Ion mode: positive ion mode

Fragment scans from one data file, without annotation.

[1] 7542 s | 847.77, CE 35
mz 847.91 | rel 4741; mz 845.75 | rel 324; mz 841.25 | rel 221; mz 832.85 | rel 10000; mz 830.99 | rel 1597
mz 830.18 | rel 1130; mz 828.99 | rel 682; mz 804.42 | rel 341; mz 791.28 | rel 372; mz 774.44 | rel 337
mz 760.54 | rel 242; mz 754.97 | rel 294; mz 737.75 | rel 245; mz 736.46 | rel 237; mz 734.27 | rel 271
mz 733.29 | rel 423; mz 728.83 | rel 357; mz 726.08 | rel 291; mz 722.61 | rel 312; mz 711.44 | rel 291
mz 705.63 | rel 446; mz 697.00 | rel 224; mz 695.14 | rel 299; mz 690.93 | rel 261; mz 661.45 | rel 278
mz 660.72 | rel 248; mz 655.20 | rel 221; mz 637.79 | rel 565; mz 625.06 | rel 236; mz 610.45 | rel 421
mz 609.37 | rel 279; mz 604.19 | rel 307; mz 592.65 | rel 301; mz 589.36 | rel 302; mz 581.24 | rel 239
mz 310.00 | rel 261

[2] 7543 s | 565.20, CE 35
mz 564.90 | rel 2277; mz 548.77 | rel 297; mz 547.59 | rel 351; mz 546.58 | rel 206; mz 509.31 | rel 1203
mz 355.11 | rel 209; mz 354.12 | rel 349; mz 345.35 | rel 258; mz 327.83 | rel 7554; mz 326.97 | rel 3591
mz 326.00 | rel 635; mz 324.68 | rel 362; mz 310.15 | rel 10000; mz 309.55 | rel 1963; mz 308.18 | rel 1821
mz 306.02 | rel 282

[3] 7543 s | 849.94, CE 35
mz 850.07 | rel 10000; mz 835.81 | rel 61; mz 835.08 | rel 2317; mz 834.11 | rel 1316; mz 832.99 | rel 724
mz 831.47 | rel 388; mz 810.98 | rel 105; mz 806.82 | rel 100; mz 800.41 | rel 67; mz 794.20 | rel 82
mz 793.29 | rel 142; mz 788.24 | rel 58; mz 786.10 | rel 72; mz 785.28 | rel 74; mz 777.10 | rel 107
mz 775.37 | rel 91; mz 774.35 | rel 78; mz 767.09 | rel 129; mz 763.51 | rel 60; mz 742.62 | rel 73
mz 730.29 | rel 89; mz 722.00 | rel 137; mz 713.50 | rel 92; mz 708.12 | rel 65; mz 697.72 | rel 68
mz 692.96 | rel 98; mz 681.59 | rel 87; mz 679.19 | rel 107; mz 677.87 | rel 61; mz 637.50 | rel 94
mz 605.39 | rel 60; mz 594.62 | rel 664; mz 593.48 | rel 269; mz 581.23 | rel 62; mz 566.61 | rel 292
mz 565.55 | rel 195

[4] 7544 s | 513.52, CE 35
mz 513.54 | rel 2844; mz 504.07 | rel 954; mz 502.20 | rel 619; mz 499.11 | rel 1597; mz 498.11 | rel 10000
mz 496.55 | rel 5181; mz 495.36 | rel 4031; mz 485.47 | rel 753; mz 478.75 | rel 1020; mz 475.44 | rel 1152
mz 469.41 | rel 1257; mz 457.35 | rel 1154; mz 456.29 | rel 652; mz 455.32 | rel 1201; mz 452.61 | rel 1157
mz 441.08 | rel 741; mz 438.67 | rel 803; mz 436.44 | rel 637; mz 434.76 | rel 906; mz 428.15 | rel 1182
mz 425.28 | rel 1043; mz 406.95 | rel 1255; mz 387.27 | rel 989; mz 374.32 | rel 1647; mz 371.55 | rel 848
mz 370.16 | rel 836; mz 363.79 | rel 1214; mz 327.95 | rel 1862; mz 319.49 | rel 766; mz 300.63 | rel 621
mz 281.18 | rel 872; mz 274.09 | rel 635; mz 271.11 | rel 870; mz 261.16 | rel 754; mz 256.40 | rel 724
mz 154.97 | rel 708

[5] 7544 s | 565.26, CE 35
mz 564.91 | rel 2271; mz 550.09 | rel 247; mz 549.16 | rel 490; mz 547.49 | rel 389; mz 546.49 | rel 288
mz 509.21 | rel 1189; mz 437.63 | rel 290; mz 402.17 | rel 205; mz 401.22 | rel 265; mz 355.09 | rel 561
mz 354.07 | rel 298; mz 353.26 | rel 203; mz 345.57 | rel 310; mz 327.72 | rel 7236; mz 327.01 | rel 2057
mz 326.38 | rel 1271; mz 324.80 | rel 387; mz 310.16 | rel 10000; mz 309.53 | rel 1508; mz 308.10 | rel 2137
mz 307.16 | rel 277; mz 306.24 | rel 327; mz 299.83 | rel 264

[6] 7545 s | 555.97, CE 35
mz 555.91 | rel 10000; mz 551.23 | rel 1072; mz 550.45 | rel 1586; mz 539.74 | rel 5835; mz 538.56 | rel 5513
mz 537.52 | rel 7549; mz 520.94 | rel 936; mz 513.92 | rel 970; mz 512.12 | rel 1849; mz 510.03 | rel 1224
mz 500.69 | rel 1827; mz 499.56 | rel 2632; mz 498.18 | rel 1127; mz 497.43 | rel 2223; mz 496.36 | rel 1678
mz 492.32 | rel 1302; mz 484.17 | rel 1660; mz 483.38 | rel 931; mz 479.25 | rel 1110; mz 473.13 | rel 978
mz 472.26 | rel 1162; mz 443.39 | rel 1041; mz 421.38 | rel 984; mz 386.29 | rel 1147; mz 356.64 | rel 996
mz 353.36 | rel 964; mz 331.02 | rel 953; mz 328.21 | rel 1259; mz 316.17 | rel 1318; mz 311.96 | rel 1252
mz 296.27 | rel 919; mz 284.53 | rel 974; mz 283.18 | rel 1277; mz 279.85 | rel 1028; mz 271.05 | rel 1162
mz 248.28 | rel 963

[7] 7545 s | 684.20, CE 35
mz 681.78 | rel 525; mz 666.41 | rel 4939; mz 665.41 | rel 10000; mz 664.69 | rel 1003; mz 641.66 | rel 807
mz 640.85 | rel 1082; mz 626.44 | rel 605; mz 621.48 | rel 1099; mz 610.39 | rel 840; mz 609.35 | rel 1471
mz 608.31 | rel 1281; mz 597.31 | rel 2046; mz 596.10 | rel 4639; mz 581.48 | rel 1488; mz 565.83 | rel 650
mz 557.40 | rel 569; mz 492.36 | rel 1044; mz 474.31 | rel 583; mz 473.35 | rel 812; mz 465.22 | rel 878
mz 464.35 | rel 712; mz 462.12 | rel 690; mz 458.36 | rel 900; mz 435.63 | rel 602; mz 429.15 | rel 1892
mz 428.51 | rel 3374; mz 426.20 | rel 817; mz 423.04 | rel 562; mz 398.66 | rel 600; mz 382.27 | rel 569
mz 358.79 | rel 1747; mz 355.07 | rel 616; mz 353.61 | rel 1896; mz 352.40 | rel 684; mz 341.14 | rel 555
mz 240.62 | rel 596

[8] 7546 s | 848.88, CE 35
mz 849.00 | rel 10000; mz 834.81 | rel 74; mz 833.99 | rel 1537; mz 833.00 | rel 1146; mz 832.29 | rel 150
mz 831.47 | rel 184; mz 830.31 | rel 252; mz 806.39 | rel 83; mz 805.41 | rel 59; mz 804.46 | rel 72
mz 799.97 | rel 94; mz 793.17 | rel 89; mz 788.98 | rel 65; mz 785.05 | rel 61; mz 784.09 | rel 117
mz 776.63 | rel 55; mz 775.56 | rel 89; mz 774.51 | rel 63; mz 766.06 | rel 58; mz 759.08 | rel 69
mz 734.22 | rel 85; mz 713.51 | rel 70; mz 708.43 | rel 115; mz 707.58 | rel 59; mz 706.49 | rel 80
mz 698.30 | rel 56; mz 679.89 | rel 61; mz 677.22 | rel 56; mz 637.14 | rel 103; mz 610.33 | rel 52
mz 593.55 | rel 649; mz 592.67 | rel 103; mz 581.31 | rel 65; mz 566.17 | rel 71; mz 565.52 | rel 759
mz 550.71 | rel 62

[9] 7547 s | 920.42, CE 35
mz 905.13 | rel 1096; mz 903.94 | rel 1294; mz 902.59 | rel 1122; mz 901.72 | rel 1781; mz 864.54 | rel 814
mz 863.38 | rel 1088; mz 792.63 | rel 745; mz 791.66 | rel 1142; mz 771.60 | rel 616; mz 732.46 | rel 2800
mz 731.46 | rel 5859; mz 730.43 | rel 2197; mz 709.40 | rel 2125; mz 708.31 | rel 1271; mz 693.39 | rel 933
mz 691.32 | rel 1005; mz 690.37 | rel 614; mz 679.47 | rel 1383; mz 676.40 | rel 922; mz 675.46 | rel 4092
mz 674.39 | rel 2808; mz 664.62 | rel 2230; mz 663.52 | rel 1984; mz 653.15 | rel 681; mz 638.37 | rel 10000
mz 637.43 | rel 6118; mz 636.60 | rel 2681; mz 635.50 | rel 1537; mz 587.06 | rel 706; mz 582.33 | rel 1586
mz 581.24 | rel 1173; mz 570.84 | rel 605; mz 569.65 | rel 729; mz 522.19 | rel 595; mz 521.22 | rel 643
mz 513.67 | rel 881

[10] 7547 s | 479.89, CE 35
mz 480.21 | rel 5845; mz 478.18 | rel 2419; mz 475.95 | rel 2595; mz 471.77 | rel 2664; mz 465.39 | rel 2446
mz 463.98 | rel 3022; mz 463.00 | rel 5767; mz 462.36 | rel 7373; mz 461.26 | rel 7310; mz 436.30 | rel 4026
mz 426.22 | rel 1986; mz 424.41 | rel 1746; mz 423.52 | rel 2104; mz 417.24 | rel 4014; mz 409.39 | rel 2496
mz 408.37 | rel 4192; mz 406.19 | rel 1871; mz 391.13 | rel 3167; mz 388.85 | rel 3176; mz 387.06 | rel 1771
mz 370.09 | rel 1865; mz 367.42 | rel 1554; mz 366.15 | rel 2429; mz 358.55 | rel 2174; mz 352.93 | rel 10000
mz 337.35 | rel 2489; mz 329.04 | rel 1528; mz 326.28 | rel 2556; mz 309.12 | rel 1528; mz 307.27 | rel 3264
mz 296.96 | rel 2732; mz 251.13 | rel 1909; mz 241.12 | rel 1605; mz 203.26 | rel 2225; mz 196.24 | rel 1632
mz 183.34 | rel 1528

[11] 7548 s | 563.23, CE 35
mz 562.95 | rel 6357; mz 555.33 | rel 347; mz 549.03 | rel 233; mz 548.19 | rel 468; mz 547.00 | rel 1124
mz 545.65 | rel 862; mz 522.11 | rel 254; mz 518.43 | rel 226; mz 475.08 | rel 1638; mz 473.25 | rel 219
mz 437.23 | rel 224; mz 420.13 | rel 508; mz 419.04 | rel 1201; mz 418.21 | rel 756; mz 409.74 | rel 351
mz 403.22 | rel 1169; mz 402.29 | rel 1575; mz 401.04 | rel 2751; mz 398.28 | rel 274; mz 392.06 | rel 241
mz 358.79 | rel 488; mz 353.52 | rel 213; mz 352.90 | rel 10000; mz 351.02 | rel 1014; mz 338.17 | rel 248
mz 335.17 | rel 3064; mz 333.24 | rel 561; mz 325.68 | rel 360; mz 325.02 | rel 597; mz 313.61 | rel 341
mz 309.46 | rel 338; mz 308.25 | rel 3198; mz 307.29 | rel 817; mz 298.46 | rel 324; mz 296.96 | rel 243
mz 280.13 | rel 286

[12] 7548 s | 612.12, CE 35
mz 611.88 | rel 1440; mz 595.99 | rel 647; mz 594.41 | rel 4216; mz 593.78 | rel 1143; mz 551.67 | rel 422
mz 538.40 | rel 949; mz 537.56 | rel 594; mz 490.82 | rel 295; mz 461.71 | rel 208; mz 454.56 | rel 249
mz 443.68 | rel 510; mz 429.60 | rel 262; mz 402.22 | rel 264; mz 375.17 | rel 233; mz 373.06 | rel 414
mz 372.00 | rel 616; mz 370.82 | rel 574; mz 357.12 | rel 6411; mz 356.16 | rel 10000; mz 355.06 | rel 7646
mz 338.18 | rel 235; mz 314.38 | rel 231; mz 312.10 | rel 367; mz 310.46 | rel 438; mz 300.63 | rel 308
mz 299.49 | rel 462; mz 298.55 | rel 656; mz 287.00 | rel 258; mz 286.01 | rel 478; mz 285.13 | rel 1537
mz 281.84 | rel 270; mz 280.06 | rel 297; mz 276.97 | rel 231; mz 266.85 | rel 398; mz 237.35 | rel 220
mz 221.76 | rel 400

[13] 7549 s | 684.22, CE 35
mz 675.53 | rel 525; mz 667.87 | rel 714; mz 666.77 | rel 2500; mz 666.13 | rel 2185; mz 665.23 | rel 10000
mz 648.69 | rel 570; mz 640.30 | rel 754; mz 628.51 | rel 604; mz 625.83 | rel 532; mz 623.05 | rel 566
mz 618.45 | rel 797; mz 611.08 | rel 931; mz 610.31 | rel 528; mz 609.46 | rel 1842; mz 607.56 | rel 897
mz 597.10 | rel 1309; mz 596.08 | rel 3096; mz 555.68 | rel 773; mz 519.12 | rel 779; mz 490.41 | rel 782
mz 473.30 | rel 863; mz 456.77 | rel 580; mz 445.40 | rel 1025; mz 444.50 | rel 850; mz 429.40 | rel 598
mz 428.66 | rel 692; mz 420.35 | rel 579; mz 410.38 | rel 648; mz 398.92 | rel 854; mz 387.88 | rel 560
mz 353.39 | rel 1239; mz 352.07 | rel 845; mz 342.64 | rel 524; mz 341.09 | rel 1729; mz 327.86 | rel 567
mz 310.00 | rel 681

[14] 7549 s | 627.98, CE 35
mz 627.95 | rel 10000; mz 619.64 | rel 317; mz 618.90 | rel 1794; mz 613.68 | rel 749; mz 612.53 | rel 1736
mz 611.72 | rel 1598; mz 610.60 | rel 3777; mz 609.49 | rel 5815; mz 606.84 | rel 325; mz 602.97 | rel 316
mz 598.84 | rel 313; mz 585.76 | rel 403; mz 583.52 | rel 860; mz 571.33 | rel 549; mz 570.21 | rel 443
mz 568.62 | rel 421; mz 565.46 | rel 597; mz 557.40 | rel 334; mz 555.42 | rel 521; mz 553.33 | rel 1077
mz 545.46 | rel 311; mz 544.00 | rel 347; mz 540.20 | rel 326; mz 490.63 | rel 364; mz 486.60 | rel 1016
mz 478.62 | rel 951; mz 458.71 | rel 351; mz 417.34 | rel 315; mz 390.10 | rel 501; mz 389.29 | rel 1153
mz 388.26 | rel 407; mz 365.71 | rel 510; mz 315.31 | rel 1007; mz 313.21 | rel 602; mz 301.17 | rel 549
mz 259.01 | rel 433

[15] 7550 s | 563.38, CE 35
mz 563.02 | rel 4868; mz 555.39 | rel 300; mz 554.60 | rel 720; mz 546.89 | rel 729; mz 545.53 | rel 931
mz 488.57 | rel 331; mz 484.84 | rel 245; mz 474.99 | rel 969; mz 420.87 | rel 215; mz 418.52 | rel 645
mz 403.04 | rel 812; mz 402.10 | rel 2012; mz 401.12 | rel 1148; mz 386.05 | rel 300; mz 383.51 | rel 231
mz 352.88 | rel 10000; mz 352.20 | rel 2251; mz 350.91 | rel 661; mz 341.26 | rel 531; mz 337.96 | rel 202
mz 335.34 | rel 2913; mz 333.41 | rel 1432; mz 308.37 | rel 1378; mz 307.31 | rel 563; mz 265.50 | rel 464
mz 254.04 | rel 307; mz 220.99 | rel 367; mz 187.13 | rel 255

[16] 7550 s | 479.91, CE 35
mz 480.13 | rel 9248; mz 477.24 | rel 1272; mz 476.24 | rel 2527; mz 471.30 | rel 2190; mz 464.27 | rel 4927
mz 463.14 | rel 1794; mz 462.49 | rel 7104; mz 461.29 | rel 10000; mz 439.47 | rel 1289; mz 426.90 | rel 1858
mz 424.45 | rel 1293; mz 423.22 | rel 1714; mz 422.41 | rel 1815; mz 409.80 | rel 880; mz 407.92 | rel 1187
mz 405.94 | rel 3003; mz 392.67 | rel 2549; mz 389.23 | rel 1641; mz 383.64 | rel 1207; mz 368.56 | rel 1942
mz 360.09 | rel 912; mz 354.35 | rel 2190; mz 353.26 | rel 4829; mz 352.23 | rel 900; mz 351.10 | rel 1130
mz 347.56 | rel 1015; mz 336.18 | rel 2131; mz 328.08 | rel 1509; mz 308.23 | rel 938; mz 298.39 | rel 1152
mz 293.77 | rel 2023; mz 290.87 | rel 1110; mz 280.10 | rel 1451; mz 245.19 | rel 1113; mz 200.02 | rel 1261
mz 182.24 | rel 3264

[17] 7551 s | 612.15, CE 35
mz 611.82 | rel 7461; mz 600.11 | rel 736; mz 596.97 | rel 535; mz 596.21 | rel 530; mz 594.49 | rel 10000
mz 593.54 | rel 2607; mz 538.44 | rel 2241; mz 523.01 | rel 518; mz 465.48 | rel 686; mz 394.62 | rel 754
mz 384.49 | rel 866; mz 381.29 | rel 475; mz 374.65 | rel 765; mz 372.50 | rel 814; mz 369.47 | rel 561
mz 357.26 | rel 4341; mz 356.20 | rel 6978; mz 355.12 | rel 8887; mz 352.57 | rel 644; mz 336.18 | rel 459
mz 331.77 | rel 1820; mz 328.26 | rel 853; mz 311.38 | rel 801; mz 309.80 | rel 1069; mz 301.01 | rel 496
mz 298.37 | rel 635; mz 296.25 | rel 670; mz 286.50 | rel 790; mz 285.09 | rel 2612; mz 280.71 | rel 2129
mz 271.01 | rel 546; mz 266.72 | rel 537; mz 263.48 | rel 670; mz 261.35 | rel 911; mz 245.42 | rel 621
mz 212.02 | rel 499

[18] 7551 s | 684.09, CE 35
mz 683.74 | rel 3745; mz 674.36 | rel 728; mz 669.12 | rel 983; mz 668.24 | rel 725; mz 666.39 | rel 4597
mz 665.45 | rel 10000; mz 640.14 | rel 705; mz 639.27 | rel 1459; mz 622.24 | rel 712; mz 613.68 | rel 894
mz 611.57 | rel 591; mz 609.49 | rel 548; mz 602.45 | rel 573; mz 597.13 | rel 978; mz 596.08 | rel 5796
mz 595.09 | rel 2544; mz 543.19 | rel 815; mz 536.22 | rel 573; mz 462.29 | rel 853; mz 461.19 | rel 2037
mz 445.27 | rel 830; mz 428.93 | rel 1322; mz 427.09 | rel 663; mz 426.42 | rel 569; mz 423.44 | rel 1039
mz 419.22 | rel 546; mz 400.90 | rel 558; mz 381.37 | rel 652; mz 371.18 | rel 587; mz 358.79 | rel 654
mz 356.97 | rel 1111; mz 353.20 | rel 1109; mz 352.56 | rel 941; mz 340.99 | rel 674; mz 310.37 | rel 586
mz 245.21 | rel 604

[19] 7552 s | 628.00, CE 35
mz 628.00 | rel 10000; mz 625.10 | rel 561; mz 619.45 | rel 374; mz 613.90 | rel 463; mz 612.88 | rel 429
mz 612.18 | rel 1426; mz 611.24 | rel 479; mz 610.23 | rel 2664; mz 609.34 | rel 1680; mz 583.76 | rel 733
mz 571.14 | rel 358; mz 567.45 | rel 375; mz 566.67 | rel 404; mz 565.80 | rel 466; mz 564.47 | rel 484
mz 560.75 | rel 509; mz 553.38 | rel 359; mz 538.29 | rel 439; mz 516.57 | rel 798; mz 486.47 | rel 963
mz 472.34 | rel 443; mz 464.15 | rel 544; mz 458.55 | rel 775; mz 457.68 | rel 449; mz 455.03 | rel 410
mz 451.75 | rel 510; mz 444.53 | rel 403; mz 399.92 | rel 772; mz 372.16 | rel 341; mz 370.99 | rel 593
mz 369.20 | rel 368; mz 364.26 | rel 439; mz 352.78 | rel 475; mz 315.27 | rel 763; mz 313.22 | rel 732
mz 310.17 | rel 365

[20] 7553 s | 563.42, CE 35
mz 563.06 | rel 871; mz 545.45 | rel 209; mz 475.19 | rel 348; mz 403.15 | rel 267; mz 402.08 | rel 673
mz 401.22 | rel 319; mz 353.11 | rel 10000; mz 352.35 | rel 1908; mz 350.92 | rel 778; mz 335.30 | rel 4158
mz 333.27 | rel 563; mz 308.18 | rel 886; mz 282.17 | rel 209

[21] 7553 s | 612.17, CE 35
mz 612.01 | rel 10000; mz 596.21 | rel 2908; mz 594.59 | rel 4795; mz 593.69 | rel 3035; mz 574.20 | rel 1075
mz 573.46 | rel 2266; mz 552.65 | rel 1061; mz 541.74 | rel 561; mz 538.44 | rel 1176; mz 537.18 | rel 801
mz 526.80 | rel 681; mz 521.12 | rel 941; mz 480.29 | rel 753; mz 462.92 | rel 766; mz 459.51 | rel 542
mz 442.44 | rel 1155; mz 373.82 | rel 542; mz 371.99 | rel 558; mz 357.18 | rel 9395; mz 356.00 | rel 804
mz 355.12 | rel 2043; mz 351.00 | rel 869; mz 349.00 | rel 1676; mz 328.23 | rel 981; mz 320.27 | rel 724
mz 293.22 | rel 2229; mz 286.85 | rel 742; mz 285.02 | rel 1545; mz 281.32 | rel 999; mz 269.19 | rel 1052
mz 265.98 | rel 1904; mz 263.38 | rel 588; mz 258.96 | rel 567; mz 252.01 | rel 676; mz 238.57 | rel 1027
mz 229.98 | rel 798

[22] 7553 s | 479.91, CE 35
mz 479.77 | rel 1960; mz 471.14 | rel 1176; mz 463.50 | rel 5571; mz 462.49 | rel 10000; mz 461.69 | rel 4822
mz 460.88 | rel 1169; mz 459.39 | rel 1138; mz 452.05 | rel 1770; mz 446.06 | rel 1460; mz 438.42 | rel 1183
mz 436.74 | rel 2000; mz 423.21 | rel 2014; mz 421.95 | rel 1616; mz 413.62 | rel 1332; mz 412.78 | rel 1204
mz 408.53 | rel 2961; mz 407.05 | rel 1008; mz 404.89 | rel 1665; mz 403.06 | rel 1157; mz 397.21 | rel 1788
mz 391.89 | rel 1870; mz 354.18 | rel 3079; mz 353.30 | rel 4912; mz 352.32 | rel 6294; mz 351.51 | rel 1937
mz 327.79 | rel 1338; mz 311.99 | rel 3064; mz 310.43 | rel 1131; mz 299.86 | rel 1385; mz 293.37 | rel 1292
mz 279.02 | rel 2318; mz 263.43 | rel 1307; mz 230.88 | rel 1376; mz 223.13 | rel 1306; mz 173.70 | rel 1534
mz 157.69 | rel 1133

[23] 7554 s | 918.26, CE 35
mz 902.80 | rel 334; mz 901.97 | rel 277; mz 899.45 | rel 445; mz 862.45 | rel 516; mz 730.32 | rel 9561
mz 708.27 | rel 4182; mz 693.45 | rel 293; mz 692.32 | rel 972; mz 690.31 | rel 1772; mz 678.36 | rel 1482
mz 674.43 | rel 10000; mz 662.63 | rel 447; mz 661.69 | rel 344; mz 656.27 | rel 296; mz 634.39 | rel 675
mz 626.02 | rel 276; mz 620.53 | rel 337; mz 618.43 | rel 485; mz 595.59 | rel 388; mz 587.54 | rel 953
mz 586.35 | rel 273; mz 578.07 | rel 583; mz 569.93 | rel 1025; mz 569.04 | rel 323; mz 552.25 | rel 438
mz 531.89 | rel 685; mz 531.11 | rel 499; mz 522.10 | rel 1046; mz 520.08 | rel 807; mz 514.03 | rel 1075
mz 496.15 | rel 269; mz 466.08 | rel 356; mz 463.96 | rel 389; mz 458.09 | rel 287; mz 457.42 | rel 281
mz 381.94 | rel 665

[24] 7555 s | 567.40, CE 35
mz 550.64 | rel 260; mz 549.75 | rel 212; mz 549.12 | rel 1006; mz 525.45 | rel 234; mz 439.64 | rel 316
mz 356.96 | rel 379; mz 356.04 | rel 640; mz 354.90 | rel 298; mz 354.02 | rel 273; mz 351.34 | rel 243
mz 340.25 | rel 220; mz 339.26 | rel 687; mz 337.93 | rel 1197; mz 329.96 | rel 334; mz 328.99 | rel 2413
mz 328.04 | rel 7119; mz 327.13 | rel 1093; mz 326.43 | rel 875; mz 312.34 | rel 619; mz 311.27 | rel 6934
mz 310.31 | rel 7515; mz 309.45 | rel 1642; mz 308.18 | rel 486; mz 307.24 | rel 252; mz 300.73 | rel 381
mz 299.87 | rel 383; mz 296.42 | rel 222; mz 286.37 | rel 648; mz 285.32 | rel 1951; mz 284.34 | rel 10000
mz 283.29 | rel 1826; mz 282.32 | rel 1896; mz 281.53 | rel 363; mz 266.08 | rel 238; mz 240.88 | rel 224
mz 198.99 | rel 275

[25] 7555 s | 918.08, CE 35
mz 917.89 | rel 2167; mz 902.87 | rel 281; mz 902.18 | rel 253; mz 899.40 | rel 534; mz 874.59 | rel 255
mz 862.73 | rel 345; mz 730.43 | rel 9805; mz 708.21 | rel 3262; mz 707.42 | rel 605; mz 692.43 | rel 642
mz 690.33 | rel 1635; mz 678.29 | rel 1311; mz 674.39 | rel 10000; mz 662.58 | rel 259; mz 661.58 | rel 329
mz 652.21 | rel 427; mz 634.42 | rel 629; mz 620.44 | rel 237; mz 618.18 | rel 427; mz 595.64 | rel 252
mz 587.56 | rel 855; mz 578.10 | rel 340; mz 570.10 | rel 994; mz 552.21 | rel 633; mz 539.81 | rel 263
mz 537.87 | rel 242; mz 531.40 | rel 986; mz 522.24 | rel 581; mz 520.00 | rel 929; mz 513.95 | rel 711
mz 502.29 | rel 307; mz 466.38 | rel 249; mz 457.92 | rel 395; mz 399.61 | rel 240; mz 325.90 | rel 278
mz 308.04 | rel 268

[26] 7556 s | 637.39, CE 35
mz 581.33 | rel 881; mz 525.19 | rel 10000

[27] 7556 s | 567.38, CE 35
mz 558.14 | rel 282; mz 550.34 | rel 622; mz 549.41 | rel 452; mz 548.46 | rel 238; mz 356.05 | rel 500
mz 355.11 | rel 331; mz 354.30 | rel 249; mz 341.32 | rel 247; mz 339.32 | rel 372; mz 338.29 | rel 518
mz 337.20 | rel 369; mz 329.92 | rel 318; mz 328.69 | rel 3076; mz 327.85 | rel 3347; mz 327.00 | rel 1281
mz 324.78 | rel 367; mz 312.27 | rel 408; mz 311.18 | rel 4434; mz 310.17 | rel 4109; mz 309.42 | rel 1193
mz 308.16 | rel 261; mz 300.29 | rel 343; mz 286.42 | rel 274; mz 285.30 | rel 1321; mz 284.36 | rel 10000
mz 283.23 | rel 1925; mz 282.33 | rel 1385

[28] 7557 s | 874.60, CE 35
mz 874.92 | rel 10000; mz 860.95 | rel 484; mz 860.07 | rel 479; mz 859.12 | rel 1780; mz 858.24 | rel 2458
mz 856.11 | rel 608; mz 831.88 | rel 846; mz 830.22 | rel 671; mz 819.24 | rel 512; mz 815.43 | rel 654
mz 805.20 | rel 646; mz 801.88 | rel 726; mz 762.49 | rel 591; mz 745.11 | rel 462; mz 742.57 | rel 589
mz 733.41 | rel 487; mz 725.40 | rel 707; mz 723.70 | rel 595; mz 686.58 | rel 710; mz 679.68 | rel 608
mz 637.56 | rel 1354; mz 636.76 | rel 1008; mz 619.49 | rel 738; mz 618.54 | rel 487; mz 611.49 | rel 525
mz 610.57 | rel 3000; mz 609.66 | rel 948; mz 609.00 | rel 549; mz 592.61 | rel 3398; mz 591.74 | rel 2280
mz 576.12 | rel 573; mz 354.22 | rel 462; mz 353.02 | rel 462; mz 327.23 | rel 480; mz 310.14 | rel 1080
mz 308.20 | rel 696

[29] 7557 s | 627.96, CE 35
mz 628.03 | rel 10000; mz 625.28 | rel 1400; mz 619.26 | rel 2502; mz 615.11 | rel 493; mz 613.98 | rel 388
mz 613.13 | rel 582; mz 612.26 | rel 948; mz 611.33 | rel 1294; mz 610.56 | rel 2106; mz 609.79 | rel 4124
mz 607.91 | rel 566; mz 600.13 | rel 640; mz 583.64 | rel 466; mz 582.42 | rel 653; mz 578.67 | rel 386
mz 565.01 | rel 836; mz 552.56 | rel 565; mz 542.54 | rel 390; mz 539.22 | rel 631; mz 528.53 | rel 490
mz 515.39 | rel 443; mz 514.54 | rel 598; mz 500.01 | rel 564; mz 494.14 | rel 407; mz 486.58 | rel 578
mz 476.43 | rel 408; mz 461.65 | rel 409; mz 458.51 | rel 1600; mz 454.27 | rel 798; mz 371.38 | rel 660
mz 363.68 | rel 896; mz 352.67 | rel 848; mz 346.63 | rel 557; mz 334.02 | rel 435; mz 329.51 | rel 573
mz 188.05 | rel 513

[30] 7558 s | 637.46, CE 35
mz 581.25 | rel 998; mz 525.35 | rel 10000
